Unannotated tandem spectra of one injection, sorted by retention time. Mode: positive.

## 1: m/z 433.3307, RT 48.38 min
- Major [over 20%]: 85.1196 127.0546 141.0646 148.9888 275.0910 289.0876 293.1325 307.1625 320.9193 322.9264 345.0412
- Moderate [5 to 20%]: 99.1277 318.9430 343.0790 344.0251 415.3272
- Minor [up to 5%]: 209.0582 321.8853 416.2800

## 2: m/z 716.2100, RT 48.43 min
- Major [over 20%]: 184.0174 355.1297 356.0041 357.0477 371.1058 372.0812 373.1175 575.5063
- Moderate [5 to 20%]: 445.0575 547.5972 573.5081 574.5231 609.4341 656.5200 671.0829 698.3235 699.6782
- Minor [up to 5%]: 325.2167 397.1999 508.5159 521.6660 579.5627 657.4919

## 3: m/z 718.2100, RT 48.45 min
- Major [over 20%]: 184.0074 373.0694
- Moderate [5 to 20%]: 355.0661 356.1146 357.0772 372.1076 374.1184 375.1926 388.3198 556.5923 620.5081 700.5839
- Minor [up to 5%]: 359.1229 431.2496

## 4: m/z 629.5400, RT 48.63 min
- Major [over 20%]: 341.3360 342.3346 343.3195
- Moderate [5 to 20%]: 270.2467 611.5201
- Minor [up to 5%]: 269.2151

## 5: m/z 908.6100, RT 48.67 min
- Major [over 20%]: 283.0011 603.5953 649.6263
- Moderate [5 to 20%]: 258.1119 429.1922 431.0953 627.6656 651.5619 807.7020 850.6390 890.7876
- Minor [up to 5%]: 430.1741 648.6456 723.6066 876.5708

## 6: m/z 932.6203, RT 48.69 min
- Major [over 20%]: 286.9905
- Moderate [5 to 20%]: 287.9939
- Minor [up to 5%]: 305.0007

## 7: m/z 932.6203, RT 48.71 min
- Major [over 20%]: 627.5778
- Moderate [5 to 20%]: 286.9566

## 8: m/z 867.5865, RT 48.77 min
- Major [over 20%]: 604.6890 668.5682 681.7045 682.6708 782.6251 806.5454 849.6689
- Moderate [5 to 20%]: 421.3172 475.4590 488.4841 522.4686 545.5805 563.5177 587.4456 607.5682 653.5748 684.8173 695.6531 726.7483 769.7361 780.6959 781.6145 791.6788 808.4946 810.4183 822.6447 823.4431 850.6180

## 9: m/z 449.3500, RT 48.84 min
- Major [over 20%]: 141.0278 142.0577 289.1275 290.1262 291.0802 308.1519 309.2011 431.3122
- Moderate [5 to 20%]: 99.0901 100.0507 143.0549 307.1442 389.2565 391.2728 403.3521 404.2851 413.4198 432.1552 433.1489
- Minor [up to 5%]: 149.0257

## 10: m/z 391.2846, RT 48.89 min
- Major [over 20%]: 113.0534 148.9423 166.9503 260.9427 279.1150
- Moderate [5 to 20%]: 373.2508

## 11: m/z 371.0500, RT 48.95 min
- Major [over 20%]: 194.9850 259.1190 328.9515 353.0651 355.0385
- Moderate [5 to 20%]: 128.9743 146.9447 241.1024 294.9471 311.0423
- Minor [up to 5%]: 325.3275

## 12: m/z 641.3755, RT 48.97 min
- Major [over 20%]: 194.9161 355.3268 578.5445 623.4553 624.6009
- Moderate [5 to 20%]: 184.0353 300.1084 341.3507 365.1953 447.4698 456.3785 554.5544 560.4923 567.5693 577.7091 581.4218 583.4604 596.5539 599.2596 605.4119 622.5132
- Minor [up to 5%]: 228.9579 353.4340 535.8397 563.6318

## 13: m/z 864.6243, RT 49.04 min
- Major [over 20%]: 184.1433 679.6234 779.5588 801.5657 806.6309 846.7334
- Moderate [5 to 20%]: 563.2272 564.1725 577.5588 603.6903 623.6144 653.6505 680.3680 753.7411 765.8098 772.6812 783.7784 805.6111 819.7428 847.6913
- Minor [up to 5%]: 667.6615 669.8472 681.2769 776.8105 782.5891 808.5703

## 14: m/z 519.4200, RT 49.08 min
- Major [over 20%]: 264.2230 474.3652 500.7804 501.4636 502.4295 503.3444
- Moderate [5 to 20%]: 123.0820 179.0377 253.2025 256.2539 265.1762 281.1563 297.1343 309.2645 370.2209 415.1365 419.4562 437.3572 438.4118 443.3121 456.3211 460.3352 461.3093 473.7120 476.2372 483.3492 484.2838 510.5890

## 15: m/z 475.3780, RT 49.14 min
- Major [over 20%]: 85.0935 99.0898 113.0582 141.0839 155.0685 169.1001 289.0673 303.0810 307.1541 317.1691
- Moderate [5 to 20%]: 83.0452 127.1440 148.9777 321.1145 335.1597 419.2220 430.3625 457.3862
- Minor [up to 5%]: 417.4577 458.3273

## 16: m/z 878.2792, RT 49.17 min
- Major [over 20%]: 184.0733 305.9814 791.4601
- Moderate [5 to 20%]: 104.1071 146.9819 156.0473 212.0434 246.9061 275.0335 385.0477 465.2354 540.6729 609.4454 644.4686 676.8399 688.1913 713.6975 729.7003 733.3055 733.4413 762.1959 826.5433
- Minor [up to 5%]: 334.7575 565.3741 756.0038 793.7054

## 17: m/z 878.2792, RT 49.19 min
- Major [over 20%]: 281.0374 355.0429 371.0718 429.0838 445.1275 503.1026 815.1475
- Moderate [5 to 20%]: 266.9697 297.0558 340.9809 355.6535 519.1485 577.0904 819.6028
- Minor [up to 5%]: 791.6315 860.6522

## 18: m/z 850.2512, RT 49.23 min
- Major [over 20%]: 355.0545 371.0627 429.0877 445.0855 503.1202 814.5753 815.1918
- Moderate [5 to 20%]: 281.0104 340.9960 519.2070 577.2850 813.5457
- Minor [up to 5%]: 266.9741 297.0090 576.6671

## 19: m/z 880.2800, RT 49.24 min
- Major [over 20%]: 280.9745 355.1248 356.0348 357.0893 371.0884 429.1083 431.0828 445.2233 447.1603 505.1718 817.2059
- Moderate [5 to 20%]: 223.1236 267.0023 282.1649 283.0129 297.1050 341.0040 342.0187 372.1623 373.1408 430.1834 446.1461 519.1630 521.2488 577.2209 579.2018 793.5479 816.3054

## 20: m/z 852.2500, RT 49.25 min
- Major [over 20%]: 355.1682 356.0779 357.0687 816.5864 817.2279
- Moderate [5 to 20%]: 281.1084 282.1494 371.1446 372.1088 373.2447 429.1484 430.1768 431.1351 445.1479 446.1326 447.1175 505.1068 579.2014
- Minor [up to 5%]: 283.0295 503.2219 578.2921

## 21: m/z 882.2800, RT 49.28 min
- Major [over 20%]: 355.1226 356.0993 357.1396 358.0728 359.1554 373.1789 447.1560 505.0553 819.2433
- Moderate [5 to 20%]: 268.0806 282.1576 284.2784 344.0549 371.1858 372.2480 374.1440 430.1964 431.1014 433.0931 446.1555 449.1457 504.2155 507.2073 523.3865 579.1783 622.5802 794.5924 818.2181

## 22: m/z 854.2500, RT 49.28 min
- Major [over 20%]: 357.0605 819.1929
- Moderate [5 to 20%]: 355.0731 356.1042 358.1313 359.1018 372.1376 373.0871 373.9659 431.1231 447.1871 505.1628 506.1617 507.1702 580.2412 581.2509 818.1227
- Minor [up to 5%]: 280.9557 283.1165 432.1983 448.2004 523.1444

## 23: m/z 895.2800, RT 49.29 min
- Major [over 20%]: 184.1837 283.1747 285.2579 423.3572 441.1772 567.5745 610.3417 635.7910 651.6021 652.4877 686.8296 707.6846 725.6469 754.8317 763.0841 797.7295 807.7677 810.8445 815.9332 831.7551 835.6702 836.8431 837.8060 850.8892 859.0333 876.7942 877.7495
- Moderate [5 to 20%]: 547.6714

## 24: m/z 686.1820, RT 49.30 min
- Major [over 20%]: 184.0733 299.0618
- Moderate [5 to 20%]: 124.9998 223.0636 225.0430 264.2686 281.0514 285.0097 355.0699 359.0293 626.4911
- Minor [up to 5%]: 185.0769 341.0189 502.4996

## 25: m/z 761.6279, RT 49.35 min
- Major [over 20%]: 183.9799 620.6113 718.5773 743.5172
- Moderate [5 to 20%]: 184.9231 282.0167 431.1763 504.0419 505.3104 576.5580 590.6724 635.6075 701.6516 702.5598 703.6180 725.5881 744.7101
- Minor [up to 5%]: 280.9872 506.0920 673.4663 715.5432 717.4913 726.6172

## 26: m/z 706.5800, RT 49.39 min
- Major [over 20%]: 184.0734 185.0771 186.0778

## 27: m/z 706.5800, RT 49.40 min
- Major [over 20%]: 184.0104 185.0089 185.9925 688.5914
- Moderate [5 to 20%]: 187.0050

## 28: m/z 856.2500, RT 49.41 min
- Major [over 20%]: 184.0136 821.2212 856.2429
- Moderate [5 to 20%]: 357.0465 820.3169
- Minor [up to 5%]: 283.0102 355.1471 356.1338 358.0667 359.0635 360.0473 372.1460 373.0166 374.0756 375.1409 431.0962 433.1595 447.1147 449.1989 505.0724 506.1439 507.1023 581.2111 583.1827 671.5519 769.5743 837.6414 838.5845

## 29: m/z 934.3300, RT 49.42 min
- Major [over 20%]: 287.0271 629.6683 650.5237 674.6614 725.8247 916.9355
- Moderate [5 to 20%]: 205.9642 271.1950 283.1220 289.2898 334.4093 566.8446 576.5366 635.7098 657.6882 675.4255 692.5039 706.6169 749.6306 772.7136 842.4401 870.5284 871.5647 874.7421 878.5232 897.8973 915.8933
- Minor [up to 5%]: 677.3574

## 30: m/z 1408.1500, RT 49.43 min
- Major [over 20%]: 703.6328 704.6362 705.6024 886.7295 887.6884 888.6493
- Minor [up to 5%]: 718.6909

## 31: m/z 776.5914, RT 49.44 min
- Major [over 20%]: 184.0158 635.5332 650.5446 717.3605 718.5708 758.5996
- Moderate [5 to 20%]: 184.8352 392.3220 497.4614 591.5673 593.5704 649.6044 730.6914 732.5857 733.5582 740.6805 741.3685 742.5168 757.7260 759.5879
- Minor [up to 5%]: 371.1658 385.3124 652.4929 678.6704 746.6843

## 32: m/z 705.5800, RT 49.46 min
- Major [over 20%]: 184.0733 185.0770
- Moderate [5 to 20%]: 186.0777

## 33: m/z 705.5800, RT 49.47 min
- Major [over 20%]: 184.0278 185.0070
- Moderate [5 to 20%]: 185.9902 687.6016

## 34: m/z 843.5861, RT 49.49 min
- Major [over 20%]: 184.0733 221.0685
- Moderate [5 to 20%]: 123.0917 125.0001 185.0770 193.0370
- Minor [up to 5%]: 104.1079 186.0778

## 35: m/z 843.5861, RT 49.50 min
- Major [over 20%]: 184.0576 220.9791 658.5449 784.5455 825.7648
- Moderate [5 to 20%]: 439.3521 583.5560 587.4066 599.6445 623.5765 651.6505 656.6555 719.5712 725.6571 726.7273 742.5128 769.7755 783.7148 785.7351 793.5203 798.7373 807.6743 811.6221 824.7994 826.7075
- Minor [up to 5%]: 650.3405 739.2867 797.6726

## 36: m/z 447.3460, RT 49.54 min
- Major [over 20%]: 141.0645 289.0775 307.1349
- Moderate [5 to 20%]: 85.0847 99.0892 148.9815 429.3183 431.1041

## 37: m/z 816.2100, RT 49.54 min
- Major [over 20%]: 184.0386 629.5604 630.6667 631.6422 674.5513 675.6543 756.6877 797.7302 798.7227
- Moderate [5 to 20%]: 185.0594 355.1191 356.1782 399.3605 400.4337 414.3710 416.4514 432.4554 643.5917 701.2322 731.6520 740.6104 742.7015 755.9514 757.5577 758.6443 779.8354 780.7800 799.8962

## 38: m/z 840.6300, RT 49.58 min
- Major [over 20%]: 184.0238 655.6091 782.6108
- Moderate [5 to 20%]: 654.8530 781.6005 822.7355

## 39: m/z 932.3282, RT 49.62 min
- Major [over 20%]: 287.0329 287.9681 348.2272 349.1964 627.6521 672.6880 913.8274 914.8414
- Moderate [5 to 20%]: 268.9161 549.6688 551.4871 562.3622 626.3906 648.3947 651.8957 653.7272 703.7981 729.1942 796.7015 802.0126 831.7950 841.9663 869.9657 872.6405 873.7234 879.8054 886.9376 888.6898

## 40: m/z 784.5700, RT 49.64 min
- Major [over 20%]: 183.9518 184.9291
- Moderate [5 to 20%]: 185.9346 726.6301 766.7338

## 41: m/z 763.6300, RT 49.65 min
- Major [over 20%]: 183.9813 578.5713 622.5602 745.6068
- Moderate [5 to 20%]: 184.9463 577.6886 592.7685 623.7912 703.5114 704.6437 705.6460 727.8875 733.7975 746.6259 754.6471
- Minor [up to 5%]: 720.3696 744.5170

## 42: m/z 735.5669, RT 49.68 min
- Major [over 20%]: 184.0352
- Moderate [5 to 20%]: 185.0019 676.5846 717.6167
- Minor [up to 5%]: 726.3346

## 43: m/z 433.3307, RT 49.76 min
- Major [over 20%]: 98.9843 149.0233
- Moderate [5 to 20%]: 208.9531 210.9501 414.3360 415.3410
- Minor [up to 5%]: 416.3195

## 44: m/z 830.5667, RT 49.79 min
- Major [over 20%]: 183.9985 770.5765
- Moderate [5 to 20%]: 646.6212 647.6484 771.5563 811.7124 812.6805
- Minor [up to 5%]: 769.6145

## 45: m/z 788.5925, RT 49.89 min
- Major [over 20%]: 603.5861 647.5374
- Moderate [5 to 20%]: 183.9713 730.5673 770.6635

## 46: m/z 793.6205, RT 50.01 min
- Major [over 20%]: 183.9993 608.6520 652.5682 734.7274 735.5929 775.5344 776.6427
- Moderate [5 to 20%]: 184.9660 522.3707 539.2489 606.6422 607.6057 621.4127 647.5253 660.7236 661.6315 669.6117 673.1581 694.5867 695.7368 717.6713 730.8468 733.6821 748.7670 749.8484 751.5898 757.7762 784.3842

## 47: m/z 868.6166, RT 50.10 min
- Major [over 20%]: 258.0472 564.2478 584.3087 611.6433 683.5988 767.6786 805.8226 810.6250 850.7340
- Moderate [5 to 20%]: 324.3764 361.2582 497.1723 612.4448 625.5857 626.5284 627.6154 684.6283 696.4854 701.5837 725.6277 728.6024 770.6711 781.5481 808.5464 809.4711 824.8521 832.7072 836.5020

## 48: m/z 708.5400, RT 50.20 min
- Major [over 20%]: 184.0735 185.0771
- Moderate [5 to 20%]: 186.0779

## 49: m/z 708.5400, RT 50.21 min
- Major [over 20%]: 184.0490 185.0148
- Moderate [5 to 20%]: 186.0419

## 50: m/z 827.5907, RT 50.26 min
- Major [over 20%]: 183.9711 305.8944 769.5884 809.6313
- Moderate [5 to 20%]: 306.9403 307.9713 478.3785 628.6467 642.5729 645.5763 767.4895 768.4530 810.6378
- Minor [up to 5%]: 785.7543

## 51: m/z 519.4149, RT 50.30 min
- Major [over 20%]: 501.4832 502.5705
- Moderate [5 to 20%]: 280.2958 281.0890 473.4113 474.3604 500.5288
- Minor [up to 5%]: 459.3796

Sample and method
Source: Mus musculus
Instrument: LTQ Orbitrap Velos
Preparation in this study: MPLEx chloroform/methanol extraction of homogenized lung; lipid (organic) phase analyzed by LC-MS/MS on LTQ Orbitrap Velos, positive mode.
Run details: material: lung; method: lipidomics LC-MS/MS positive mode, LTQ Orbitrap Velos; time: 2 days
Project: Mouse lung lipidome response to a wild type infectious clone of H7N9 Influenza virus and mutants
